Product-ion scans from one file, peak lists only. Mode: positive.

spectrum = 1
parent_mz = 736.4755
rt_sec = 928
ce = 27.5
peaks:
60.0809|3,
86.0963|13,
87.0995|3,
124.9996|6,
184.0732|100,
185.0767|28,
186.0775|13

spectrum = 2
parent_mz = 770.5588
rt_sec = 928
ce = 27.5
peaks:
60.0810|3,
86.0963|15,
87.0996|3,
124.9997|6,
184.0732|100,
185.0767|18,
186.0776|8,
342.3080|2

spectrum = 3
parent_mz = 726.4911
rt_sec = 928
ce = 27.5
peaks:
60.0810|3,
86.0963|13,
124.9997|5,
184.0731|100,
185.0766|4,
363.2888|2

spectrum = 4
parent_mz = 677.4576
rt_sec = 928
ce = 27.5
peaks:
60.0810|3,
86.0963|11,
124.9997|5,
184.0732|100,
185.0767|3

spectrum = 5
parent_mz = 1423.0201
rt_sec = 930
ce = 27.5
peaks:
98.9840|3,
124.9997|9,
184.0732|100,
185.0767|8,
622.4070|4,
662.4380|4,
663.4410|4,
761.5878|3

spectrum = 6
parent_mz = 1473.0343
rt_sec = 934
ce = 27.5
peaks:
124.9996|10,
184.0731|100,
185.0767|8,
662.4376|4,
663.4411|3,
811.6028|2

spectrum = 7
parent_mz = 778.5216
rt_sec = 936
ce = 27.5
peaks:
60.0810|3,
86.0963|14,
124.9997|6,
184.0732|100,
185.0764|3,
389.3045|4

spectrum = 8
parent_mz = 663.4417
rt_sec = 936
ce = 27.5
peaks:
60.0810|3,
86.0963|14,
87.0996|2,
124.9996|6,
184.0732|100,
185.0768|17

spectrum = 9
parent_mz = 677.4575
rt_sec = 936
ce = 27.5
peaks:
60.0810|3,
86.0963|13,
124.9997|5,
184.0731|100,
185.0767|3

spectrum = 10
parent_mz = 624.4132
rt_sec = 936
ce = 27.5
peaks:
60.0809|4,
86.0963|16,
87.0995|4,
124.9997|5,
184.0732|100,
185.0769|26,
186.0777|15,
222.0887|5,
264.2684|10

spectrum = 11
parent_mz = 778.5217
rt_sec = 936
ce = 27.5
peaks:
60.0810|3,
86.0963|11,
124.9996|5,
184.0732|100

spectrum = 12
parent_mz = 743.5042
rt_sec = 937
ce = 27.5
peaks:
60.0810|4,
67.0543|3,
81.0698|4,
86.0963|15,
87.0996|2,
95.0854|4,
124.9997|6,
184.0732|100,
185.0768|14,
603.5332|6

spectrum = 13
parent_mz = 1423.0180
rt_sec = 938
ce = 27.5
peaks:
98.9840|2,
124.9996|8,
184.0731|100,
185.0766|7,
622.4066|3,
662.4391|4,
663.4406|3,
761.5875|2

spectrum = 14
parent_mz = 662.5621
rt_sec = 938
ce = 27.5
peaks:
60.0810|3,
86.0963|13,
124.9997|6,
184.0731|100,
185.0766|3

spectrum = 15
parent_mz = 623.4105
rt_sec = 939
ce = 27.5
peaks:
60.0810|3,
86.0963|14,
87.0996|3,
124.9997|6,
184.0732|100,
185.0768|21

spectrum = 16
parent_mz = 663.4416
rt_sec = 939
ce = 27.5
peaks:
60.0810|3,
86.0963|12,
87.0995|2,
124.9996|5,
184.0732|100,
185.0767|17

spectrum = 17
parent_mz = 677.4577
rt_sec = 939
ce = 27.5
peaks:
60.0809|3,
86.0963|13,
124.9997|5,
184.0732|100,
185.0766|3

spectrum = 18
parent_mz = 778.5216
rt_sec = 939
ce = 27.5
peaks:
60.0810|3,
86.0963|12,
124.9997|5,
184.0732|100,
389.3046|3

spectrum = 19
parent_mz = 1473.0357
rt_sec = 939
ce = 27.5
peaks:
124.9997|9,
184.0731|100,
185.0766|8,
662.4375|4,
663.4407|3,
811.6017|2

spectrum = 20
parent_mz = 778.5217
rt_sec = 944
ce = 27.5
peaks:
60.0810|2,
86.0963|13,
124.9996|5,
184.0732|100,
185.0767|3

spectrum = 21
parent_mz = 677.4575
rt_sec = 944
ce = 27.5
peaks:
60.0809|3,
86.0963|12,
124.9996|5,
184.0731|100,
185.0767|4

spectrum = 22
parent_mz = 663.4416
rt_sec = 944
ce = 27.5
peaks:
60.0810|3,
86.0963|13,
87.0996|2,
124.9997|5,
184.0732|100,
185.0767|17

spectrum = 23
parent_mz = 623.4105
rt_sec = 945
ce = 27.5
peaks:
60.0810|3,
86.0963|14,
87.0997|3,
124.9996|5,
184.0732|100,
185.0768|20

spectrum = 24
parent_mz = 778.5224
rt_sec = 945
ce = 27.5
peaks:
57.0701|5,
60.0809|3,
71.0855|4,
85.1010|4,
86.0963|12,
124.9996|4,
184.0731|100,
185.0765|3,
389.3032|3

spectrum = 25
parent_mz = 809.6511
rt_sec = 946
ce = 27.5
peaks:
60.0809|4,
86.0963|20,
124.9996|8,
184.0730|100

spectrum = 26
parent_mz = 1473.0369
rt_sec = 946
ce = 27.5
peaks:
124.9997|9,
184.0731|100,
185.0767|8,
662.4379|4,
663.4407|3,
811.6015|2

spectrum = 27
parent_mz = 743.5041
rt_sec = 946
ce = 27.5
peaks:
60.0810|4,
81.0698|2,
86.0963|15,
87.0996|2,
124.9997|7,
184.0731|100,
185.0768|14,
603.5334|2

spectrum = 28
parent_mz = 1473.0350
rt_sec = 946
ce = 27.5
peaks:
124.9997|9,
184.0731|100,
185.0767|8,
662.4380|4,
663.4418|3,
811.6005|2

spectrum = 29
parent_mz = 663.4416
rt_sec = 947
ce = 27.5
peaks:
60.0810|3,
86.0963|13,
124.9997|5,
184.0732|100,
185.0768|16

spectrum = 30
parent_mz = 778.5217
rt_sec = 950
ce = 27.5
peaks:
60.0810|2,
86.0963|12,
124.9997|5,
184.0732|100

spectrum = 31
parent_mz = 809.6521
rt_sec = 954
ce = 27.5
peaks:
60.0810|4,
86.0963|20,
124.9997|8,
184.0730|100

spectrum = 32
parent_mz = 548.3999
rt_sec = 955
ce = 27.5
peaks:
82.0650|4,
110.0599|2,
252.2683|9,
264.2681|100,
265.2719|4,
282.2787|10,
548.3999|8

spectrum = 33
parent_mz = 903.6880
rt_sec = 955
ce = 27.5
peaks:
86.0963|12,
124.9997|5,
184.0732|100,
185.0768|12

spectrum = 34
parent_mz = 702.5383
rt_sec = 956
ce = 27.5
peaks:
60.0809|3,
86.0963|14,
124.9997|6,
184.0732|100,
185.0766|3

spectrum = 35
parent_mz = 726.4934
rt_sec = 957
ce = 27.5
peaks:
60.0810|2,
86.0963|13,
117.0695|2,
124.9998|5,
184.0732|100,
185.0764|3

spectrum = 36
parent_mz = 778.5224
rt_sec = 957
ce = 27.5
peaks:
57.0701|3,
60.0810|2,
71.0855|3,
85.1010|2,
86.0963|12,
124.9997|6,
184.0732|100

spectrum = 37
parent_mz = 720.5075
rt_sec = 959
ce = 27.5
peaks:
60.0810|3,
86.0963|15,
87.0996|2,
124.9997|6,
184.0732|100,
185.0768|18,
186.0777|8

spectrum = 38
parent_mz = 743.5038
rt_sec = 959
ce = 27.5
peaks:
60.0809|4,
86.0963|15,
87.0996|2,
124.9996|7,
184.0731|100,
185.0767|12

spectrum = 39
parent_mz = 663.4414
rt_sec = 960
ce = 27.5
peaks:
60.0809|3,
86.0963|15,
87.0997|3,
124.9996|5,
184.0732|100,
185.0766|16

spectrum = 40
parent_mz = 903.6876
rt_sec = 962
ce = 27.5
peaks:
86.0963|12,
124.9996|5,
184.0732|100,
185.0768|12

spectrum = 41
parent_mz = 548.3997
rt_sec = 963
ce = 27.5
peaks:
82.0650|4,
110.0599|3,
252.2684|9,
264.2682|100,
265.2719|4,
282.2787|11,
284.2943|2,
548.4004|6

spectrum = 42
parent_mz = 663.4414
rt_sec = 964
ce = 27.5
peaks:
60.0809|3,
86.0963|13,
124.9997|6,
184.0731|100,
185.0768|15

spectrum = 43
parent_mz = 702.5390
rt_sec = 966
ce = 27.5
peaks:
60.0810|3,
86.0963|13,
124.9996|5,
184.0732|100,
185.0767|2,
339.2885|2

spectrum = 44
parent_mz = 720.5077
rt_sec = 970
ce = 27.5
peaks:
60.0810|3,
86.0963|16,
87.0996|2,
124.9996|6,
146.9816|4,
184.0732|100,
185.0767|15,
186.0775|7

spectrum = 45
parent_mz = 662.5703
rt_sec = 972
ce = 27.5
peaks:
60.0809|3,
86.0963|13,
124.9997|5,
184.0732|100,
185.0770|3

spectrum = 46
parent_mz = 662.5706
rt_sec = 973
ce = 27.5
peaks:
60.0810|3,
86.0963|13,
124.9997|5,
184.0732|100,
185.0768|3,
339.2886|3

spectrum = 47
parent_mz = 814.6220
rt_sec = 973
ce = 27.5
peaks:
60.0810|3,
86.0963|17,
87.0995|3,
124.9998|7,
184.0732|100,
185.0768|20,
186.0777|11

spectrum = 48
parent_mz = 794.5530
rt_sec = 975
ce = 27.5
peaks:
60.0810|2,
86.0963|11,
124.9996|5,
184.0732|100,
185.0768|2

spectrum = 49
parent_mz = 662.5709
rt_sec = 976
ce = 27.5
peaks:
60.0810|3,
86.0963|14,
124.9998|5,
184.0732|100,
185.0767|3,
339.2887|5

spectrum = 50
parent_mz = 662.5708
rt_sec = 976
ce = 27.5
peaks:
60.0810|3,
86.0963|13,
124.9997|5,
184.0732|100,
185.0767|4,
339.2890|5,
363.2880|3

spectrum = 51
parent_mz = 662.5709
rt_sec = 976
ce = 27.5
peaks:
60.0810|3,
67.0543|2,
81.0698|2,
86.0963|13,
95.0855|2,
124.9997|5,
184.0731|100,
185.0766|3,
339.2886|6,
363.2886|3

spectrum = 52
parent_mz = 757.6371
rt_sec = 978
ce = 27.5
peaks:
60.0809|3,
86.0963|15,
124.9997|5,
146.9816|5,
184.0731|100,
264.2682|16,
265.2715|11

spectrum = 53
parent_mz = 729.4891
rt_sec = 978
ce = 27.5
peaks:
60.0809|4,
69.0698|2,
81.0698|3,
86.0963|16,
124.9997|7,
184.0732|100,
185.0766|11,
337.2725|2,
338.2771|3

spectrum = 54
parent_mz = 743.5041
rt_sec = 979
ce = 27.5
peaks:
60.0810|3,
86.0963|16,
124.9997|5,
184.0732|100,
185.0768|11

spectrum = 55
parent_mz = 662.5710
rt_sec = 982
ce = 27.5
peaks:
60.0810|3,
81.0698|2,
86.0963|14,
95.0854|2,
124.9997|5,
184.0732|100,
185.0769|3,
339.2889|7,
363.2889|3

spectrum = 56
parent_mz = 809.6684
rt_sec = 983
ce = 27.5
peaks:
60.0810|3,
86.0963|19,
124.9997|6,
146.9815|6,
184.0731|100,
264.2683|5,
265.2715|3

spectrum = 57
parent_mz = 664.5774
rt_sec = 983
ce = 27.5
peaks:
60.0810|3,
86.0963|14,
124.9997|5,
184.0732|100,
185.0769|5

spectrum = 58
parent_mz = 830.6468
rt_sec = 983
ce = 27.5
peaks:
86.0963|17,
124.9996|6,
184.0732|100,
185.0764|7,
830.6404|10

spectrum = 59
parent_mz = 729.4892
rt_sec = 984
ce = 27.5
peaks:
60.0810|4,
86.0963|15,
124.9998|6,
184.0732|100,
185.0767|11

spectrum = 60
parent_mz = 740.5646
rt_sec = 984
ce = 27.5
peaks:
60.0809|3,
86.0963|20,
124.9999|4,
146.9816|8,
184.0731|100,
185.0763|3,
252.2684|3,
264.2683|29,
265.2723|3,
557.4175|4

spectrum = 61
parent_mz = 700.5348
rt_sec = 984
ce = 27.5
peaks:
86.0963|37,
124.9997|6,
146.9816|19,
184.0732|98,
252.2684|11,
264.2682|100,
265.2715|11,
282.2784|9,
517.3858|17,
520.4697|8

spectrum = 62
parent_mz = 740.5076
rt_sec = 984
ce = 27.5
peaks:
60.0810|2,
86.0963|19,
124.9996|5,
146.9814|5,
184.0732|100,
185.0774|3,
264.2689|3,
557.4144|3

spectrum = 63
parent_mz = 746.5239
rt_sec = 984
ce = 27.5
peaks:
60.0810|3,
86.0963|15,
124.9996|6,
184.0732|100,
185.0769|11,
186.0773|4

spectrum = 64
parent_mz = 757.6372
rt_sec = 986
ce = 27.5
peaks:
60.0810|3,
86.0963|16,
124.9997|5,
146.9816|5,
184.0732|100,
264.2683|22,
265.2715|15

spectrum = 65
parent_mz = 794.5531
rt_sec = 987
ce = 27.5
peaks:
60.0810|3,
86.0963|14,
124.9997|6,
132.1380|2,
184.0732|100

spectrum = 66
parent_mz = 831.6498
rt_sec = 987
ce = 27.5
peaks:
86.0963|40,
146.9816|39,
184.0731|100,
185.0767|6

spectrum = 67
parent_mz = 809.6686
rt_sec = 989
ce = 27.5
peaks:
60.0810|3,
86.0963|17,
124.9997|6,
146.9816|5,
184.0732|100,
264.2682|3

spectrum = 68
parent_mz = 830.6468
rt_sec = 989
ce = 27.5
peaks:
86.0963|16,
124.9997|6,
184.0732|100,
185.0770|8,
830.6402|7

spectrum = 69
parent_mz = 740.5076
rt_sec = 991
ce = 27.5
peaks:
60.0809|3,
86.0963|19,
124.9998|5,
146.9814|5,
184.0732|100,
185.0772|2,
264.2682|12,
557.4176|4

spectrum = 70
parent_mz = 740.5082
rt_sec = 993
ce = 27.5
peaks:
60.0809|3,
86.0963|21,
124.9996|5,
146.9816|5,
184.0731|100,
185.0765|2,
557.4177|3

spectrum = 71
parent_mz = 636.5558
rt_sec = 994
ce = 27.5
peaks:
60.0809|3,
67.0543|3,
81.0698|2,
86.0963|11,
109.1011|3,
124.9997|4,
184.0731|100,
185.0768|3,
313.2731|6,
495.4034|6

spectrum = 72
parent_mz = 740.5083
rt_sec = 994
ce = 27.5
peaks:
60.0809|3,
86.0963|19,
124.9997|4,
146.9816|6,
184.0732|100,
185.0766|2,
264.2683|10,
557.4149|4

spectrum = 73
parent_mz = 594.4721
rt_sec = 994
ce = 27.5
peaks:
60.0809|3,
86.0963|13,
124.9997|6,
184.0732|100,
185.0769|3,
313.2731|6

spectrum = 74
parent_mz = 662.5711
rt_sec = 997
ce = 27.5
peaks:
60.0810|3,
81.0698|4,
86.0963|14,
95.0854|4,
124.9997|5,
184.0732|100,
185.0767|3,
313.2731|11,
339.2887|8,
389.3044|4

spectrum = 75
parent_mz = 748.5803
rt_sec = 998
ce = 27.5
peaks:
60.0810|3,
86.0963|13,
87.0996|2,
124.9997|6,
184.0732|100,
185.0767|20,
186.0776|8,
607.5544|2

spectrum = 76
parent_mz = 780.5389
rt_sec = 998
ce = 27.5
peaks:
57.0701|2,
60.0810|3,
71.0855|2,
81.0697|2,
86.0963|15,
124.9998|5,
146.9816|4,
184.0731|100,
185.0767|2

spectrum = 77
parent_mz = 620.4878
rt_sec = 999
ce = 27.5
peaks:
57.0701|4,
71.0855|4,
81.0698|4,
86.0963|15,
95.0854|4,
124.9997|8,
184.0732|100,
339.2888|13,
341.3044|25,
479.3713|4

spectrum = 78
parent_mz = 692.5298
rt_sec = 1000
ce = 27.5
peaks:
60.0809|3,
86.0963|15,
120.9660|2,
124.9996|5,
184.0732|100,
185.0765|5,
692.5305|3

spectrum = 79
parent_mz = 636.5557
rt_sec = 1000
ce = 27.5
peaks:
60.0809|3,
81.0697|3,
86.0962|10,
95.0854|3,
109.1010|3,
124.9996|4,
184.0731|100,
185.0766|4,
313.2730|10,
495.4043|6

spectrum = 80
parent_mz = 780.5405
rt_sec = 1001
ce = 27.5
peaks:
60.0810|3,
67.0544|3,
86.0963|16,
95.0854|4,
124.9998|5,
146.9814|6,
184.0732|100,
185.0772|3,
364.2599|3,
417.3357|7

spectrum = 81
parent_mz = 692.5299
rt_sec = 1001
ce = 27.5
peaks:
60.0810|3,
86.0963|14,
124.9997|4,
184.0732|100,
185.0766|5,
692.5261|4

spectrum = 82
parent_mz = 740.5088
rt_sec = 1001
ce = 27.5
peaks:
60.0810|3,
86.0963|19,
124.9998|4,
146.9814|4,
184.0732|100,
185.0767|2,
222.0886|2,
557.4158|3

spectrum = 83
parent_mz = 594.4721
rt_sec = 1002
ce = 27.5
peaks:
57.0701|3,
60.0808|3,
71.0855|3,
81.0698|2,
86.0963|12,
95.0853|2,
124.9996|4,
184.0731|100,
185.0766|3,
313.2730|9

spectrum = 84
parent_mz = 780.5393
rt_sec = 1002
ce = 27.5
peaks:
57.0701|2,
60.0809|3,
71.0856|3,
86.0963|15,
124.9995|5,
146.9815|4,
184.0732|100,
185.0766|2

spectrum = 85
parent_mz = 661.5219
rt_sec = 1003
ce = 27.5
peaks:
60.0809|3,
81.0698|3,
86.0963|14,
95.0854|3,
124.9997|6,
184.0731|100,
313.2730|3,
339.2888|6,
341.3043|5,
342.3077|5

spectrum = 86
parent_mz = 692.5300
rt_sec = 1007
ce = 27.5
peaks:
60.0810|3,
86.0963|14,
120.9659|2,
124.9997|5,
184.0732|100,
185.0767|6,
186.0776|2

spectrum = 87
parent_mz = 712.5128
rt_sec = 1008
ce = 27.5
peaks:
60.0809|3,
67.0541|2,
81.0698|3,
86.0963|13,
95.0854|3,
109.1010|4,
124.9994|4,
184.0732|100,
238.0835|3,
439.3444|3

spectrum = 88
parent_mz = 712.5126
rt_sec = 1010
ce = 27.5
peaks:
60.0810|3,
67.0542|3,
86.0963|13,
95.0853|2,
109.1011|3,
124.9998|3,
184.0731|100,
185.0767|3,
224.1038|3,
238.0832|6

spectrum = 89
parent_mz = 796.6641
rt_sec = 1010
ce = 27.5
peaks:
60.0809|3,
81.0698|3,
86.0963|15,
95.0854|3,
124.9997|5,
184.0731|100,
185.0768|3,
250.2527|5,
264.2682|8,
369.3358|3

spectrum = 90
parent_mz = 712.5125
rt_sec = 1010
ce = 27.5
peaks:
60.0809|3,
81.0698|3,
86.0963|12,
109.1011|4,
124.9997|4,
184.0732|100,
185.0771|2,
224.1043|3,
238.0834|6,
439.3436|3

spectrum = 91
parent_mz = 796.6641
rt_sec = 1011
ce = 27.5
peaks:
60.0809|3,
81.0698|2,
86.0963|14,
95.0854|3,
124.9996|5,
184.0732|100,
185.0771|3,
250.2527|6,
264.2680|8,
369.3356|4

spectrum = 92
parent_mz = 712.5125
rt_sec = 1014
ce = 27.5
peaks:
60.0809|2,
86.0963|14,
124.9997|4,
146.9817|2,
184.0731|100,
185.0764|2,
224.1041|3,
238.0834|6,
439.3451|3

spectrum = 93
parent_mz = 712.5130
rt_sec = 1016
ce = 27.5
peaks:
60.0809|2,
81.0698|3,
86.0963|13,
95.0854|4,
124.9997|3,
184.0732|100,
185.0768|2,
224.1046|2,
238.0835|5,
439.2958|3

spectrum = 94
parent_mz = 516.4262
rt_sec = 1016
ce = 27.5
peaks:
467.3714|100

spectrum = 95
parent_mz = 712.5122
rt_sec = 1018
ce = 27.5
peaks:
57.0699|2,
60.0808|2,
86.0963|13,
95.0854|3,
124.9997|4,
146.9816|2,
184.0731|100,
224.1046|2,
238.0831|6,
439.2982|3

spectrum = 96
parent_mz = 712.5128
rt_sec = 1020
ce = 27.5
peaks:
60.0558|3,
60.0810|3,
81.0696|4,
86.0963|12,
95.0854|3,
124.9996|3,
184.0732|100,
185.0770|3,
238.0840|5,
321.2044|2

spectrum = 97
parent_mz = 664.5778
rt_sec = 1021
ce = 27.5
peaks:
60.0809|2,
86.0963|13,
124.9997|5,
184.0732|100,
185.0768|4,
341.3054|2,
342.3079|5,
343.3103|3

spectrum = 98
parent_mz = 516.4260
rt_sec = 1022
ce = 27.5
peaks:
68.8983|100,
109.1011|98

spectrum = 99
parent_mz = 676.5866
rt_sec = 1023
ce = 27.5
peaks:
60.0810|2,
86.0963|13,
100.1122|2,
107.9667|2,
124.9996|5,
184.0732|100,
185.0765|7

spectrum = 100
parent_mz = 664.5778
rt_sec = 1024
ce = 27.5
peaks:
57.0701|2,
60.0810|3,
86.0963|14,
95.0854|2,
124.9997|5,
184.0732|100,
185.0767|4,
341.3045|4,
342.3079|7,
343.3108|4
